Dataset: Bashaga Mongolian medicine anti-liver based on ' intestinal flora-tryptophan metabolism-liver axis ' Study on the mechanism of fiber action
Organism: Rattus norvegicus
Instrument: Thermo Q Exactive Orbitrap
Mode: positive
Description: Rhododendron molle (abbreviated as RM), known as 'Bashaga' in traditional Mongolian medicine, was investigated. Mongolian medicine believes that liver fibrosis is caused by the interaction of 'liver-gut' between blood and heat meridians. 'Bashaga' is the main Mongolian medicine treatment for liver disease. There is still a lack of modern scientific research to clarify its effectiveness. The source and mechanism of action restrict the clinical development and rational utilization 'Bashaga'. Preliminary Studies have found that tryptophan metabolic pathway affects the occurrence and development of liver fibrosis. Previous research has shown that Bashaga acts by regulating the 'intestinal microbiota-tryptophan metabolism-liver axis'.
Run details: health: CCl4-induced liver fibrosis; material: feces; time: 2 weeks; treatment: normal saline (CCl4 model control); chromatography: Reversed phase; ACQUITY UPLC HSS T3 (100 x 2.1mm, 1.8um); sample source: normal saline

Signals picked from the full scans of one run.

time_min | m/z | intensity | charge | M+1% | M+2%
8.32 | 319.2253 | 2.9e5 | - | - | -
8.32 | 661.4055 | 1.3e5 | - | - | -
8.36 | 351.2895 | 1.6e6 | - | - | -
8.36 | 455.3525 | 1.4e6 | - | - | -
8.36 | 361.2741 | 6.2e5 | - | - | -
8.36 | 413.3416 | 3.1e5 | - | - | -
8.36 | 458.3715 | 1.4e5 | - | - | -
8.36 | 330.3002 | 1.3e5 | - | - | -
8.39 | 366.2851 | 9.6e5 | - | - | -
8.39 | 515.3193 | 9.0e5 | 1 | 25 | -
8.39 | 281.2477 | 8.0e5 | - | - | -
8.39 | 296.2586 | 8.0e5 | - | - | -
8.39 | 313.2738 | 7.6e5 | - | - | -
8.39 | 351.2527 | 7.1e5 | - | - | -
8.39 | 371.2407 | 5.0e5 | - | - | -
8.39 | 331.2844 | 4.9e5 | - | - | -
8.39 | 445.3688 | 3.9e5 | - | - | -
8.39 | 359.2581 | 3.6e5 | - | - | -
8.39 | 298.2742 | 3.1e5 | - | - | -
8.39 | 381.2616 | 3.0e5 | - | - | -
8.39 | 510.3642 | 2.8e5 | - | - | -
8.39 | 375.2530 | 2.5e5 | - | - | -
8.39 | 475.3266 | 2.3e5 | - | - | -
8.39 | 162.1127 | 1.2e5 | - | - | -
8.43 | 357.2789 | 8.3e5 | - | - | -
8.43 | 112.5201 | 5.9e5 | - | - | -
8.43 | 108.0233 | 4.1e5 | - | - | -
8.43 | 499.3397 | 3.7e5 | - | - | -
8.43 | 401.2687 | 3.6e5 | - | - | -
8.43 | 433.3315 | 2.9e5 | - | - | -
8.43 | 114.1282 | 1.7e5 | - | - | -
8.43 | 151.0756 | 1.6e5 | - | - | -
8.43 | 113.5189 | 1.3e5 | - | - | -
8.43 | 205.1227 | 1.3e5 | - | - | -
8.46 | 363.2895 | 1.3e6 | - | - | -
8.46 | 113.0172 | 1.2e6 | - | - | -
8.46 | 200.2453 | 5.4e5 | - | - | -
8.46 | 203.9714 | 2.2e5 | - | - | -
8.46 | 191.1068 | 2.2e5 | - | - | -
8.46 | 395.2410 | 1.9e5 | - | - | -
8.46 | 431.3150 | 1.7e5 | - | - | -
8.46 | 529.3415 | 1.6e5 | - | - | -
8.46 | 200.2214 | 1.5e5 | - | - | -
8.46 | 528.3175 | 1.5e5 | - | - | -
8.50 | 338.2691 | 1.0e6 | - | - | -
8.50 | 121.0288 | 8.2e5 | - | - | -
8.50 | 267.2686 | 7.0e5 | - | - | -
8.50 | 286.2743 | 6.8e5 | - | - | -
8.50 | 345.2042 | 6.5e5 | 2 | 35 | -
8.50 | 775.4377 | 6.2e5 | 1 | 52 | -
8.50 | 301.1411 | 5.8e5 | - | - | -
8.50 | 212.1435 | 5.4e5 | - | - | -
8.50 | 325.2376 | 3.9e5 | - | - | -
8.50 | 394.1892 | 3.7e5 | - | - | -
8.50 | 322.2591 | 3.1e5 | - | - | -
8.50 | 327.2145 | 3.1e5 | - | - | -
8.50 | 797.4191 | 2.2e5 | - | - | -
8.50 | 486.3684 | 2.1e5 | - | - | -
8.50 | 382.2436 | 1.6e5 | - | - | -
8.50 | 304.3001 | 1.3e5 | - | - | -
8.54 | 427.3574 | 1.7e6 | - | - | -
8.54 | 344.2798 | 1.5e6 | 1 | 32 | -
8.54 | 487.3762 | 1.0e6 | - | - | -
8.54 | 411.3627 | 8.0e5 | 1 | 42 | -
8.54 | 163.1484 | 7.1e5 | - | - | -
8.54 | 405.3517 | 6.8e5 | - | - | -
8.54 | 432.3148 | 6.6e5 | - | - | -
8.54 | 353.1622 | 6.3e5 | - | - | -
8.54 | 732.5103 | 6.1e5 | - | - | -
8.54 | 205.1954 | 6.1e5 | - | - | -
8.54 | 689.4004 | 4.9e5 | 1 | 42 | -
8.54 | 326.1966 | 4.4e5 | - | - | -
8.54 | 233.1901 | 4.1e5 | - | - | -
8.54 | 205.1590 | 3.6e5 | - | - | -
8.54 | 805.4853 | 3.4e5 | - | - | -
8.54 | 201.1639 | 3.3e5 | - | - | -
8.54 | 132.0353 | 3.3e5 | - | - | -
8.54 | 130.1543 | 2.8e5 | - | - | -
8.54 | 484.2753 | 2.7e5 | - | - | -
8.54 | 117.9599 | 2.4e5 | - | - | -
8.54 | 382.4409 | 2.3e5 | - | - | -
8.54 | 513.3556 | 2.2e5 | - | - | -
8.54 | 429.3734 | 2.1e5 | - | - | -
8.54 | 479.2775 | 1.9e5 | - | - | -
8.54 | 186.2220 | 1.8e5 | - | - | -
8.54 | 256.3000 | 1.8e5 | - | - | -
8.54 | 289.2165 | 1.6e5 | - | - | -
8.54 | 630.4056 | 1.6e5 | - | - | -
8.54 | 160.9838 | 1.6e5 | - | - | -
8.54 | 603.3643 | 1.5e5 | - | - | -
8.54 | 125.9645 | 1.5e5 | - | - | -
8.54 | 440.2865 | 1.5e5 | - | - | -
8.54 | 229.2722 | 1.4e5 | - | - | -
8.54 | 475.2520 | 1.4e5 | - | - | -
8.54 | 151.1119 | 1.4e5 | - | - | -
8.54 | 228.0077 | 1.3e5 | - | - | -
8.54 | 644.4943 | 1.3e5 | - | - | -
8.54 | 109.5158 | 1.3e5 | - | - | -
8.54 | 101.5093 | 1.2e5 | - | - | -
8.57 | 247.2422 | 1.9e6 | - | - | -
8.57 | 112.5200 | 5.3e5 | - | - | -
8.57 | 191.1796 | 4.7e5 | - | - | -
8.57 | 441.2618 | 4.6e5 | - | - | -
8.57 | 515.2785 | 4.3e5 | - | - | -
8.57 | 149.0963 | 3.8e5 | - | - | -
8.57 | 195.1748 | 3.8e5 | - | - | -
8.57 | 397.3104 | 3.5e5 | - | - | -
8.57 | 497.3607 | 3.3e5 | - | - | -
8.57 | 503.3348 | 3.2e5 | - | - | -
8.57 | 228.2324 | 3.0e5 | - | - | -
8.57 | 263.2008 | 3.0e5 | - | - | -
8.57 | 542.4268 | 2.5e5 | - | - | -
8.57 | 195.1385 | 2.4e5 | - | - | -
8.57 | 223.1696 | 2.3e5 | - | - | -
8.57 | 459.3102 | 1.6e5 | - | - | -
8.57 | 200.2530 | 1.6e5 | - | - | -
8.57 | 786.4476 | 1.2e5 | - | - | -
8.61 | 423.3259 | 6.8e5 | - | - | -
8.61 | 688.4837 | 6.7e5 | - | - | -
8.61 | 524.3716 | 5.5e5 | - | - | -
8.61 | 639.4810 | 4.6e5 | - | - | -
8.61 | 329.1576 | 1.2e5 | - | - | -
8.61 | 100.9572 | 1.2e5 | - | - | -
8.64 | 644.4575 | 9.7e5 | 1 | 38 | -
8.72 | 335.2581 | 1.8e6 | - | - | -
8.72 | 261.2216 | 1.5e6 | - | - | -
8.72 | 443.3159 | 1.4e6 | 1 | 34 | -
8.72 | 467.2408 | 9.8e5 | - | - | -
8.72 | 313.2740 | 8.5e5 | - | - | -
8.72 | 403.2464 | 7.3e5 | 1 | 24 | -
8.72 | 399.3260 | 6.2e5 | - | - | -
8.72 | 357.3000 | 5.0e5 | - | - | -
8.72 | 377.2685 | 4.3e5 | - | - | -
8.72 | 339.2895 | 3.6e5 | - | - | -
8.72 | 327.2520 | 3.5e5 | - | - | -
8.72 | 446.2643 | 1.9e5 | - | - | -
8.72 | 132.1660 | 1.4e5 | - | - | -
8.75 | 163.1483 | 2.0e6 | - | - | -
8.75 | 199.1695 | 2.0e6 | - | - | -
8.75 | 149.1327 | 1.9e6 | - | - | -
8.75 | 181.1589 | 1.9e6 | - | - | -
8.75 | 185.1539 | 1.9e6 | - | - | -
8.75 | 191.1796 | 1.9e6 | - | - | -
8.75 | 118.0655 | 1.9e6 | - | - | -
8.75 | 227.2007 | 1.8e6 | - | - | -
8.75 | 405.3518 | 1.8e6 | 1 | 29 | -
8.75 | 167.1433 | 1.8e6 | - | - | -
8.75 | 209.1901 | 1.8e6 | - | - | -
8.75 | 396.2048 | 1.6e6 | - | - | -
8.75 | 135.1170 | 1.6e6 | - | - | -
8.75 | 171.1382 | 1.5e6 | - | - | -
8.75 | 153.1276 | 1.5e6 | - | - | -
8.75 | 427.3215 | 1.4e6 | - | - | -
8.75 | 157.1225 | 1.3e6 | - | - | -
8.75 | 143.1069 | 1.2e6 | - | - | -
8.75 | 600.4319 | 1.2e6 | - | - | -
8.75 | 139.1119 | 1.2e6 | - | - | -
8.75 | 307.2270 | 1.1e6 | - | - | -
8.75 | 345.2379 | 1.1e6 | - | - | -
8.75 | 285.2424 | 1.1e6 | - | - | -
8.75 | 378.2092 | 9.9e5 | - | - | -
8.75 | 325.2376 | 9.7e5 | - | - | -
8.75 | 223.2058 | 9.7e5 | - | - | -
8.75 | 541.3346 | 9.5e5 | - | - | -
8.75 | 241.2163 | 9.2e5 | - | - | -
8.75 | 121.1016 | 9.1e5 | - | - | -
8.75 | 293.2112 | 9.0e5 | - | - | -
8.75 | 125.0965 | 8.5e5 | - | - | -
8.75 | 437.2457 | 8.1e5 | - | - | -
8.75 | 437.2216 | 8.0e5 | - | - | -
8.75 | 291.2320 | 7.7e5 | 1 | 30 | -
8.75 | 395.2229 | 7.7e5 | - | - | -
8.75 | 374.2253 | 7.4e5 | - | - | -
8.75 | 129.0913 | 6.5e5 | - | - | -
8.75 | 205.1953 | 6.5e5 | - | - | -
8.75 | 109.1017 | 6.5e5 | - | - | -
8.75 | 207.1747 | 6.1e5 | - | - | -
8.75 | 380.2093 | 6.0e5 | - | - | -
8.75 | 365.3208 | 5.5e5 | - | - | -
8.75 | 595.4205 | 5.4e5 | - | - | -
8.75 | 411.3262 | 5.0e5 | - | - | -
8.75 | 347.2197 | 5.0e5 | - | - | -
8.75 | 123.1172 | 4.6e5 | - | - | -
8.75 | 243.2109 | 3.9e5 | - | - | -
8.75 | 111.0809 | 3.8e5 | - | - | -
8.75 | 161.1326 | 3.7e5 | - | - | -
8.75 | 832.5260 | 3.6e5 | - | - | -
8.75 | 137.1327 | 3.3e5 | - | - | -
8.75 | 425.3057 | 2.9e5 | - | - | -
8.75 | 418.2695 | 2.0e5 | - | - | -
8.75 | 422.2752 | 1.5e5 | - | - | -
8.79 | 481.2929 | 1.9e6 | - | - | -
8.79 | 245.1902 | 1.3e6 | - | - | -
8.79 | 497.3606 | 1.3e6 | 1 | 40 | -
8.79 | 189.1640 | 1.2e6 | 1 | 20 | -
8.79 | 487.3764 | 1.1e6 | - | - | -
8.79 | 443.3526 | 1.1e6 | 1 | 30 | -
8.79 | 203.1796 | 1.1e6 | - | - | -
8.79 | 331.2633 | 1.1e6 | - | - | -
8.79 | 217.1953 | 9.5e5 | - | - | -
8.79 | 219.1745 | 9.4e5 | - | - | -
8.79 | 573.4086 | 9.3e5 | 2 | 63 | -
8.79 | 203.1433 | 9.0e5 | - | - | -
8.79 | 398.2404 | 8.5e5 | - | - | -
8.79 | 437.3426 | 8.4e5 | - | - | -
8.79 | 277.2164 | 8.3e5 | - | - | -
8.79 | 679.4753 | 8.1e5 | 1 | 40 | -
8.79 | 313.2526 | 8.1e5 | - | - | -
8.79 | 349.2351 | 7.8e5 | - | - | -
8.79 | 515.3715 | 7.8e5 | - | - | -
8.79 | 647.4493 | 7.8e5 | - | - | -
8.79 | 455.3139 | 7.7e5 | - | - | -
8.79 | 349.2738 | 7.3e5 | - | - | -
8.79 | 357.2789 | 7.2e5 | 1 | 21 | -
8.79 | 499.3403 | 6.7e5 | 1 | 44 | 30
8.79 | 501.3566 | 6.6e5 | - | - | -
8.79 | 259.2059 | 6.3e5 | - | - | -
8.79 | 503.3348 | 6.2e5 | - | - | -
8.79 | 175.1484 | 6.2e5 | - | - | -
8.79 | 500.4060 | 6.2e5 | - | - | -
8.79 | 531.3662 | 6.1e5 | - | - | -
8.79 | 133.1014 | 5.7e5 | - | - | -
8.79 | 231.1746 | 5.6e5 | - | - | -
8.79 | 468.3827 | 5.2e5 | - | - | -
8.79 | 498.1456 | 5.2e5 | - | - | -
8.79 | 205.1589 | 5.2e5 | - | - | -
8.79 | 486.3647 | 5.0e5 | - | - | -
8.79 | 327.2683 | 4.9e5 | - | - | -
8.79 | 233.1901 | 4.6e5 | - | - | -
8.79 | 649.4653 | 4.4e5 | - | - | -
8.79 | 371.2408 | 4.4e5 | - | - | -
8.79 | 661.4648 | 4.2e5 | - | - | -
8.79 | 193.1590 | 4.1e5 | - | - | -
8.79 | 147.1170 | 4.1e5 | - | - | -
8.79 | 677.4608 | 3.8e5 | - | - | -
8.79 | 159.1171 | 3.8e5 | - | - | -
8.79 | 645.4328 | 3.7e5 | - | - | -
8.79 | 659.4505 | 3.6e5 | - | - | -
8.79 | 505.3501 | 3.6e5 | - | - | -
8.79 | 187.1485 | 3.4e5 | - | - | -
8.79 | 441.3000 | 3.4e5 | - | - | -
8.79 | 499.3772 | 3.3e5 | - | - | -
8.79 | 173.1328 | 3.3e5 | - | - | -
8.79 | 217.1591 | 3.2e5 | - | - | -
8.79 | 119.0859 | 2.9e5 | - | - | -
8.79 | 107.0861 | 2.8e5 | - | - | -
8.79 | 381.3150 | 2.8e5 | - | - | -
8.79 | 145.1014 | 2.7e5 | - | - | -
8.79 | 397.3478 | 2.6e5 | - | - | -
8.79 | 445.2774 | 2.5e5 | - | - | -
8.79 | 514.3229 | 2.4e5 | - | - | -
8.79 | 769.4243 | 2.4e5 | - | - | -
8.79 | 629.4387 | 2.4e5 | - | - | -
8.79 | 491.3352 | 1.8e5 | - | - | -
8.79 | 549.3769 | 1.6e5 | - | - | -
8.82 | 551.3956 | 1.1e6 | 2 | 58 | -
8.82 | 439.3575 | 6.7e5 | - | - | -
8.82 | 465.2981 | 5.3e5 | - | - | -
8.82 | 215.1796 | 4.7e5 | - | - | -
8.82 | 329.2689 | 4.0e5 | - | - | -
8.82 | 221.1902 | 2.5e5 | - | - | -
8.82 | 263.2006 | 2.4e5 | - | - | -
8.82 | 491.3733 | 1.6e5 | - | - | -
8.82 | 235.2059 | 1.5e5 | - | - | -
8.82 | 162.1126 | 1.4e5 | - | - | -
8.86 | 675.5405 | 1.0e6 | - | - | -
8.86 | 201.1640 | 5.7e5 | - | - | -
8.86 | 229.1952 | 5.1e5 | - | - | -
8.86 | 375.2898 | 3.9e5 | - | - | -
8.86 | 532.3631 | 2.9e5 | - | - | -
8.86 | 339.2687 | 2.8e5 | - | - | -
8.86 | 834.4825 | 2.1e5 | - | - | -
8.86 | 176.9529 | 1.5e5 | - | - | -
8.86 | 100.9571 | 1.4e5 | - | - | -
8.90 | 529.3826 | 1.5e6 | - | - | -
8.90 | 405.2996 | 7.6e5 | - | - | -
8.90 | 592.3255 | 5.1e5 | - | - | -
8.90 | 401.3418 | 2.6e5 | - | - | -
8.90 | 438.3447 | 1.5e5 | - | - | -
8.90 | 191.1068 | 1.5e5 | - | - | -
8.93 | 507.3693 | 2.0e6 | 1 | 19 | -
8.97 | 393.2999 | 2.0e6 | - | - | -
8.97 | 607.4545 | 6.7e5 | - | - | -
8.97 | 476.8434 | 5.0e5 | - | - | -
8.97 | 158.1906 | 1.3e5 | - | - | -
9.01 | 293.2477 | 1.8e6 | - | - | -
9.01 | 465.8209 | 1.8e6 | - | - | -
9.01 | 389.2688 | 1.6e6 | - | - | -
9.01 | 454.8298 | 1.4e6 | - | - | -
9.01 | 110.5223 | 1.3e6 | - | - | -
9.01 | 908.6518 | 1.2e6 | 1 | 56 | -
9.01 | 487.8338 | 1.0e6 | - | - | -
9.01 | 432.1462 | 9.0e5 | - | - | -
9.01 | 200.2275 | 8.5e5 | - | - | -
9.01 | 546.3533 | 6.5e5 | 1 | 39 | -
9.01 | 717.3953 | 4.9e5 | - | - | -
9.01 | 473.3091 | 4.7e5 | - | - | -
9.01 | 310.2743 | 4.6e5 | - | - | -
9.01 | 441.2616 | 4.0e5 | - | - | -
9.01 | 508.3401 | 4.0e5 | - | - | -
9.01 | 201.2350 | 3.7e5 | - | - | -
9.01 | 282.9107 | 3.6e5 | - | - | -
9.01 | 833.4795 | 3.6e5 | - | - | -
9.01 | 306.1913 | 3.5e5 | - | - | -
9.01 | 863.5255 | 3.1e5 | - | - | -
9.01 | 952.6783 | 3.1e5 | - | - | -
9.01 | 130.5336 | 2.6e5 | - | - | -
9.01 | 417.2436 | 2.6e5 | - | - | -
9.01 | 429.3731 | 2.5e5 | - | - | -
9.01 | 295.2634 | 2.4e5 | - | - | -
9.01 | 412.2329 | 2.3e5 | - | - | -
9.01 | 806.4871 | 2.2e5 | - | - | -
9.01 | 412.2558 | 2.2e5 | - | - | -
9.01 | 130.5219 | 2.1e5 | - | - | -
9.01 | 470.2761 | 2.1e5 | - | - | -
9.01 | 670.3647 | 2.0e5 | - | - | -
9.01 | 130.1553 | 1.9e5 | - | - | -
9.01 | 573.3177 | 1.9e5 | - | - | -
9.01 | 286.9067 | 1.7e5 | - | - | -
9.01 | 461.3628 | 1.6e5 | - | - | -
9.01 | 100.0117 | 1.6e5 | - | - | -
9.01 | 454.3381 | 1.5e5 | - | - | -
9.01 | 716.4430 | 1.5e5 | - | - | -
9.04 | 697.5223 | 1.9e6 | 1 | 39 | -
9.04 | 443.8076 | 1.5e6 | 2 | 51 | -
9.04 | 864.6256 | 1.4e6 | 1 | 57 | -
9.04 | 675.5408 | 1.1e6 | - | - | -
9.04 | 432.8169 | 1.1e6 | - | - | -
9.04 | 200.2501 | 3.0e5 | - | - | -
9.04 | 413.3415 | 2.6e5 | - | - | -
9.04 | 308.2304 | 2.3e5 | - | - | -
9.04 | 145.9808 | 1.9e5 | - | - | -
9.04 | 355.2636 | 1.8e5 | - | - | -
9.04 | 728.4064 | 1.6e5 | - | - | -
9.04 | 229.2722 | 1.4e5 | - | - | -
9.07 | 277.2164 | 1.9e6 | - | - | -
9.07 | 325.2376 | 8.5e5 | - | - | -
9.07 | 112.5201 | 6.2e5 | - | - | -
9.07 | 327.2531 | 3.7e5 | - | - | -
9.07 | 359.2020 | 3.7e5 | 2 | 65 | -
9.07 | 111.0167 | 1.5e5 | - | - | -
9.11 | 245.2265 | 1.7e6 | - | - | -
9.11 | 394.2040 | 1.4e6 | - | - | -
9.11 | 359.2947 | 1.3e6 | - | - | -
9.11 | 321.2403 | 1.0e6 | - | - | -
9.11 | 179.1432 | 3.4e5 | - | - | -
9.11 | 402.2906 | 3.3e5 | - | - | -
9.11 | 341.3054 | 1.6e5 | - | - | -
9.15 | 781.5276 | 1.4e6 | 1 | 45 | -
9.15 | 355.2820 | 1.1e6 | - | - | -
9.15 | 385.2560 | 9.7e5 | - | - | -
9.15 | 174.9570 | 8.6e5 | - | - | -
9.15 | 531.3659 | 8.1e5 | - | - | -
9.15 | 471.3097 | 7.5e5 | - | - | -
9.15 | 459.3460 | 7.0e5 | - | - | -
9.15 | 432.2672 | 6.6e5 | 2 | 54 | -
9.15 | 497.3240 | 5.2e5 | - | - | -
9.15 | 311.2582 | 4.4e5 | - | - | -
9.15 | 694.4950 | 3.9e5 | - | - | -
9.15 | 529.3382 | 3.6e5 | - | - | -
9.15 | 440.2861 | 1.7e5 | - | - | -
9.15 | 188.9789 | 1.5e5 | - | - | -
9.18 | 243.1745 | 1.9e6 | - | - | -
9.18 | 501.3397 | 1.9e6 | - | - | -
9.18 | 109.1017 | 1.9e6 | - | - | -
9.18 | 459.3831 | 1.9e6 | - | - | -
9.18 | 275.2371 | 1.9e6 | - | - | -
9.18 | 261.2215 | 1.8e6 | - | - | -
9.18 | 318.6948 | 1.8e6 | 2 | 32 | -
9.18 | 193.1590 | 1.7e6 | - | - | -
9.18 | 231.1744 | 1.6e6 | - | - | -
9.18 | 257.1901 | 1.6e6 | - | - | -
9.18 | 205.1953 | 1.6e6 | - | - | -
9.18 | 235.2060 | 1.5e6 | - | - | -
9.18 | 285.2215 | 1.5e6 | - | - | -
9.18 | 227.1795 | 1.5e6 | - | - | -
9.18 | 145.1014 | 1.4e6 | - | - | -
9.18 | 234.1983 | 1.4e6 | - | - | -
9.18 | 259.2058 | 1.4e6 | - | - | -
9.18 | 121.1016 | 1.3e6 | - | - | -
9.18 | 271.2057 | 1.3e6 | - | - | -
9.18 | 231.2109 | 1.3e6 | - | - | -
9.18 | 602.3353 | 1.2e6 | - | - | -
9.18 | 393.3521 | 1.2e6 | - | - | -
9.18 | 313.2526 | 1.2e6 | - | - | -
9.18 | 329.2840 | 1.2e6 | - | - | -
9.18 | 243.2109 | 1.2e6 | - | - | -
9.18 | 497.3605 | 1.2e6 | 1 | 43 | -
9.18 | 131.0858 | 1.1e6 | - | - | -
9.18 | 307.2270 | 1.0e6 | - | - | -
9.18 | 201.9759 | 1.0e6 | - | - | -
9.18 | 273.2212 | 9.9e5 | - | - | -
9.18 | 123.1172 | 9.6e5 | - | - | -
9.18 | 269.2265 | 9.1e5 | - | - | -
9.18 | 107.0860 | 9.1e5 | - | - | -
9.18 | 241.1951 | 7.4e5 | - | - | -
9.18 | 255.2107 | 7.3e5 | - | - | -
9.18 | 213.1639 | 7.3e5 | - | - | -
9.18 | 395.3677 | 7.1e5 | - | - | -
9.18 | 271.2422 | 7.0e5 | - | - | -
